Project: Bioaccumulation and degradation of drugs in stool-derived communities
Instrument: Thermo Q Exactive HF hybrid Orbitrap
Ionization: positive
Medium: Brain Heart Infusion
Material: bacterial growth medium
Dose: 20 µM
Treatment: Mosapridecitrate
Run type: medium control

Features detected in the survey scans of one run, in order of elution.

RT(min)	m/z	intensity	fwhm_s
0.82	200.085	4.9e5	3
0.82	464.128	4.6e5	2
0.82	249.006	4.4e5	3
0.82	98.512	3.6e6	20
0.82	153.102	4.2e5	10
0.83	277.140	1.2e6	7
0.83	143.082	7.2e5	5
0.83	236.095	4.9e5	4
0.83	270.017	4.1e5	3
0.83	387.088	3.6e5	4
0.83	132.066	3.6e5	2
0.83	360.019	3.6e5	5
0.84	344.218	2.9e6	9
0.84	299.033	1.8e6	5
0.84	266.165	1.5e6	6
0.84	340.059	1.2e6	5
0.84	113.035	9.8e5	4
0.84	187.108	7.7e5	4
0.84	192.077	7.4e5	4
0.84	366.200	4.3e5	6
0.84	253.153	4.2e5	7
0.84	179.079	3.8e5	5
0.84	353.911	3.3e5	3
0.84	237.135	3.3e5	7
0.84	197.111	2.6e6	6
0.84	285.017	1.7e6	4
0.84	172.097	1.5e6	8
0.84	192.069	1.4e6	6
0.84	326.043	1.1e6	4
0.84	480.155	9.8e5	3
0.84	280.038	7.6e5	4
0.84	294.054	7.5e5	4
0.84	255.171	6.4e5	5
0.84	285.145	5.3e5	7
0.84	305.113	4.7e5	7
0.84	239.103	4.4e5	5
0.84	228.196	3.7e5	10
0.84	228.147	3.3e5	5
0.85	337.140	5.3e5	5
0.85	252.084	4.9e5	3
0.85	329.005	3.5e5	19
0.86	115.087	1.6e6	5
0.86	466.140	1.0e6	5
0.86	398.022	1.0e6	6
0.86	254.150	7.9e5	8
0.86	288.192	3.8e5	7
0.87	477.244	1.5e6	4
0.87	266.090	1.3e6	4
0.87	455.262	1.2e6	4
0.87	579.143	3.3e5	4
0.87	252.150	1.6e6	6
0.87	116.144	1.6e6	15
0.87	509.181	1.1e6	4
0.87	74.523	9.1e5	6
0.87	230.140	7.9e5	9
0.87	481.139	6.8e5	3
0.88	136.062	4.5e6	6
0.88	245.096	1.4e6	2
0.88	74.525	6.4e5	6
0.88	369.086	5.4e5	6
0.88	751.307	3.4e5	4
0.89	99.056	3.2e6	5
0.89	152.071	1.1e6	7
0.89	233.103	7.2e5	5
0.89	209.129	6.7e5	6
0.89	113.108	5.4e5	8
0.89	284.101	5.4e5	7
0.89	171.077	3.3e5	5
0.89	114.055	3.5e6	6
0.89	183.095	3.4e6	5
0.89	323.080	1.9e6	7
0.89	257.165	1.8e6	4
0.89	170.081	1.8e6	7
0.89	328.059	1.3e6	7
0.89	177.139	1.0e6	8
0.89	141.102	8.2e5	7
0.89	105.070	7.9e5	10
0.89	125.108	4.7e5	7
0.89	183.077	4.5e5	4
0.89	375.067	3.7e5	5
0.89	224.103	3.5e5	4
0.89	141.066	3.5e5	15
0.90	243.149	3.6e6	9
0.90	131.082	1.9e6	6
0.90	470.262	1.7e6	4
0.90	524.181	1.1e6	5
0.90	274.119	7.0e5	7
0.90	539.240	6.8e5	2
0.90	127.050	6.2e5	4
0.90	469.278	5.7e5	5
0.90	491.259	5.2e5	7
0.90	110.522	5.0e5	9
0.90	467.287	3.4e5	11
0.91	342.075	7.2e5	5
0.91	179.045	3.8e5	5
0.91	338.080	2.9e6	5
0.91	538.196	6.1e5	4
0.91	336.085	3.4e5	2
0.92	282.120	1.9e6	6
0.92	249.135	1.1e6	7
